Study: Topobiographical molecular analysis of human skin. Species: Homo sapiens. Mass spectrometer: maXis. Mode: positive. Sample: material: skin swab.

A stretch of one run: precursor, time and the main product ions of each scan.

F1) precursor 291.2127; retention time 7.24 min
103.054=7
118.041=8
133.065=18
161.059=100
162.062=6
179.070=45
180.074=5

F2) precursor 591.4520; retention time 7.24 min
105.070=6
135.115=7
145.102=6
301.214=47
302.218=6
411.361=100
412.366=20
429.371=19
430.374=8
550.366=6

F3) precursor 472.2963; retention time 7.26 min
108.092=70
111.120=70
195.119=73
199.168=91
256.946=73
285.286=79
391.279=100
391.336=70
392.357=70
451.168=79

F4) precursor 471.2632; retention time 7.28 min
104.063=70
115.081=76
125.094=67
142.940=70
195.059=70
195.124=85
227.131=70
337.238=73
392.380=100
437.334=70

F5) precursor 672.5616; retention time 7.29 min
133.093=18
177.118=33
283.262=30
328.002=14
378.792=15
418.300=14
435.349=14
655.499=100
657.511=19
664.422=15

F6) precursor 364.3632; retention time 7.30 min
151.095=100
163.077=42
205.084=27
232.074=24
250.085=32
251.084=23
317.204=34
319.279=24
324.265=20
331.266=17

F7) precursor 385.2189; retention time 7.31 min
100.091=12
149.133=13
204.081=12
228.078=17
259.208=12
272.067=100
273.077=17
305.161=13
383.150=13
383.281=47

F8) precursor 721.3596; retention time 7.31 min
105.032=37
133.087=59
177.090=36
177.114=37
190.120=50
232.076=72
250.088=100
276.152=30
345.713=30
365.135=49

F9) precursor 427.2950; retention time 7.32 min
151.098=14
188.126=7
272.069=13
296.136=6
347.318=22
384.193=100
385.199=45
386.199=14
402.200=12
411.177=6

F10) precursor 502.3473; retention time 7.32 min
98.072=6
102.072=10
112.090=22
141.113=100
142.106=7
278.172=9
283.184=7
301.933=7
397.335=8
456.178=7

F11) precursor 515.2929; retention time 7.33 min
142.940=89
177.049=38
177.092=70
239.150=38
377.198=85
391.272=45
411.308=45
436.324=41
436.399=100
437.402=71

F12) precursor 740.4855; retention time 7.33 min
105.032=10
204.083=12
232.076=85
233.080=18
250.086=100
251.089=16
362.209=40
363.214=20
379.238=43
384.193=50

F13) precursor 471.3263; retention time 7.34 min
131.090=4
151.098=6
155.180=7
177.111=12
195.121=30
267.205=6
283.194=5
391.342=100
392.345=27
471.328=6

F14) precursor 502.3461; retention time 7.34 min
112.086=16
137.131=8
141.113=100
142.116=13
177.089=8
179.129=8
240.161=9
405.357=11
454.199=9
500.367=9

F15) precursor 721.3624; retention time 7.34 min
105.033=63
109.064=47
133.087=44
167.108=47
177.089=100
178.094=51
273.927=51
368.286=56
617.426=46
691.120=46

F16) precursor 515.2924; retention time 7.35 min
142.936=49
177.087=100
178.093=39
215.137=46
239.147=39
398.283=60
409.194=61
436.403=66
512.380=40
513.354=61

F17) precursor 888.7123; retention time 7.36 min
157.126=100
311.290=61
333.186=69
363.150=64
408.276=61
413.330=83
435.303=64
515.264=97
517.271=64
812.923=64

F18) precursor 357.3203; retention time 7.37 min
107.085=16
121.100=18
149.132=25
163.075=72
247.241=56
248.245=13
265.252=100
266.255=17
339.289=57
340.292=26

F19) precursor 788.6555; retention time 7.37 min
131.071=33
133.085=49
144.077=31
173.154=60
177.111=28
199.125=38
221.134=31
231.196=100
289.237=33
771.580=40

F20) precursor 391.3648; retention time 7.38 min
127.147=15
133.085=78
151.095=19
177.112=70
195.122=100
196.126=23
197.127=11
198.230=11
285.278=16
295.260=33

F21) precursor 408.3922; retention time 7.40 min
133.086=26
151.095=4
177.112=10
195.122=42
196.127=8
197.226=4
285.278=5
391.342=100
392.346=24
393.352=3

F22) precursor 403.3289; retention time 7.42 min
115.111=6
117.094=7
128.062=6
144.097=6
171.137=100
172.140=9
382.400=6
383.407=7
400.416=15
401.427=10

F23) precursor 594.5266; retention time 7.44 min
124.082=10
133.085=22
145.123=100
146.128=18
177.111=8
217.180=25
218.190=8
243.149=8
289.237=36
577.467=13

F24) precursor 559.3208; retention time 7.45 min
142.938=100
149.058=54
194.865=59
233.978=67
303.235=59
327.190=62
374.255=59
413.261=56
542.205=62
547.830=62

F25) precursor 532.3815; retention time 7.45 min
109.101=7
220.133=8
239.149=7
398.204=8
435.369=100
436.371=32
437.373=7
452.395=42
453.398=18
529.378=8

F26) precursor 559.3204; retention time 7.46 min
95.051=24
114.066=28
142.940=69
185.142=23
239.085=28
287.177=26
303.223=23
329.293=23
436.361=23
480.424=100

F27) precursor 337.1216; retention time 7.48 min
124.972=49
165.095=51
196.049=54
297.054=54
304.242=56
319.290=54
320.296=54
325.213=62
335.133=100
335.265=54

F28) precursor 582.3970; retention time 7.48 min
102.070=10
166.091=13
177.112=19
233.102=11
365.735=11
457.350=100
458.352=18
459.351=11
501.374=72
502.379=21

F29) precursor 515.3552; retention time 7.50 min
143.040=8
177.089=10
239.148=27
241.129=9
341.089=8
377.194=11
392.716=9
435.367=100
436.375=37
513.352=16

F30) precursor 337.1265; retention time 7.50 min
97.969=53
149.022=100
151.097=63
165.980=50
218.881=53
311.133=53
335.192=55

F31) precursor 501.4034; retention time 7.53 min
181.085=56
183.108=67
187.144=58
199.176=67
283.175=100
291.003=64
318.314=61
377.215=64
413.204=61
482.346=58

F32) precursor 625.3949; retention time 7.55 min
188.100=3
210.120=3
285.847=5
323.836=3
501.377=10
541.449=3
542.444=5
545.403=100
546.404=34
547.405=6

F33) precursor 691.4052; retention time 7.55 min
142.940=17
208.130=11
239.087=17
308.704=14
365.130=26
391.283=12
571.419=100
572.419=12
590.422=14
591.435=13

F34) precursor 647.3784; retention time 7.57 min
133.085=22
195.061=34
239.086=39
243.123=34
337.104=26
527.393=100
528.391=31
543.387=20
567.443=44
568.473=28

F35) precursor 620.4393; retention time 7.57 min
177.111=10
309.192=9
327.206=9
377.810=9
523.421=51
524.420=20
540.446=100
541.451=52
542.443=22
545.401=42

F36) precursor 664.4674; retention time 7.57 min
124.987=9
133.092=10
203.166=9
567.451=28
568.461=11
569.483=9
584.473=100
585.477=43
586.475=12
589.430=46

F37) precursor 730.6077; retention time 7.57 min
133.085=9
173.154=8
359.218=7
381.215=5
615.440=10
633.454=100
634.462=24
635.457=7
713.545=8
714.542=5

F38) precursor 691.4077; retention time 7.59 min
195.057=15
239.085=13
571.416=100
572.421=21
589.419=9
591.427=11
611.473=17
687.545=13
688.545=14
689.492=17

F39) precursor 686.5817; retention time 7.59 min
133.085=11
207.972=7
299.299=10
459.285=8
571.418=31
589.426=100
590.433=32
591.433=8
605.405=7
669.518=13

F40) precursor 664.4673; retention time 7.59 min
133.084=7
186.104=8
567.449=21
568.448=10
584.473=100
585.476=30
586.484=8
589.429=19
661.486=15
662.458=8

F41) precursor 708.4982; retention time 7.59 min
221.092=10
231.139=10
365.133=59
611.467=28
628.499=100
629.500=67
630.509=13
631.496=17
633.447=26
706.496=18

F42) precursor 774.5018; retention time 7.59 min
203.024=5
493.345=6
526.346=5
659.464=13
673.549=12
674.542=8
677.480=100
678.486=50
679.480=14
751.503=5

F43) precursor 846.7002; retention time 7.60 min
115.113=21
173.153=100
175.130=19
231.196=77
721.503=18
722.502=27
765.549=23
780.414=17
829.631=39
843.597=19

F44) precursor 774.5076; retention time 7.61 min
239.097=3
649.434=3
659.468=9
660.475=3
673.530=5
674.529=4
677.480=100
678.484=38
679.488=13
699.530=3

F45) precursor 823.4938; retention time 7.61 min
159.141=23
309.196=28
331.019=27
691.375=27
703.494=100
704.500=50
721.511=38
722.506=71
723.516=71
735.397=34

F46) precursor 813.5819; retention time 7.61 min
173.118=9
441.228=9
697.370=7
716.553=100
717.557=42
718.549=23
721.507=64
722.501=10
797.526=9
811.504=11

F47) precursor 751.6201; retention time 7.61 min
115.111=24
173.153=21
233.177=15
347.278=17
672.526=100
673.532=60
733.561=16
736.479=19
738.469=15
747.731=17

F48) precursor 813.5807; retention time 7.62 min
317.304=14
334.332=12
339.287=9
441.224=27
485.252=51
486.259=14
716.553=97
717.549=44
718.564=14
721.508=100

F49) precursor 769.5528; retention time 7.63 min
104.079=7
197.097=8
334.332=8
362.264=10
441.224=68
442.228=17
672.526=100
673.528=39
674.520=9
677.484=43

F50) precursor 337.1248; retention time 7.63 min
125.103=49
131.031=40
133.085=45
147.002=45
257.247=100
275.284=49
285.222=45
294.734=53
303.334=43
310.736=55

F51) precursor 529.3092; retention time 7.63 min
142.937=39
263.163=23
361.270=24
406.384=21
442.227=21
453.332=36
463.269=15
485.252=100
486.256=34
487.253=23

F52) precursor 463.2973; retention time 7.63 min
152.098=3
307.674=4
339.287=25
340.286=5
383.313=100
384.315=28
385.313=9
419.245=8
420.229=3
445.363=3

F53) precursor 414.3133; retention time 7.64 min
107.070=62
108.071=5
117.091=10
175.131=7
187.028=23
233.174=5
317.304=100
318.307=18
334.333=6
397.263=7

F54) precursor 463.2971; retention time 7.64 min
159.123=4
199.210=5
339.285=39
340.288=10
383.312=100
383.404=4
384.315=26
411.383=4
419.243=21
420.248=4

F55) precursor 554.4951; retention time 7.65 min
133.087=22
177.111=18
221.139=11
299.294=15
300.296=8
327.200=30
343.317=8
537.435=100
538.440=32
539.439=9

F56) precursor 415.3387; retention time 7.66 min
107.070=39
115.110=21
117.090=21
233.175=30
317.306=100
318.306=32
334.331=29
339.286=26
397.263=54
398.265=19

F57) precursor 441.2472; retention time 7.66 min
109.107=68
151.095=65
165.125=59
189.140=62
191.180=78
237.099=62
299.268=70
340.286=78
425.380=100
438.216=73

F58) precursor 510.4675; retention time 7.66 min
133.085=13
177.111=10
221.140=8
283.175=24
284.178=7
299.293=12
485.828=5
493.409=100
494.411=28
495.426=8

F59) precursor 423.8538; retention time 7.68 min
115.112=15
117.089=13
133.089=24
173.152=27
175.132=13
195.122=42
405.356=100
406.364=28
415.313=15
422.352=13

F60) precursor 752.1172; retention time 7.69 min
115.111=76
117.091=100
149.131=36
173.153=80
175.132=35
231.197=36
365.132=37
441.226=56
743.058=42
743.541=37
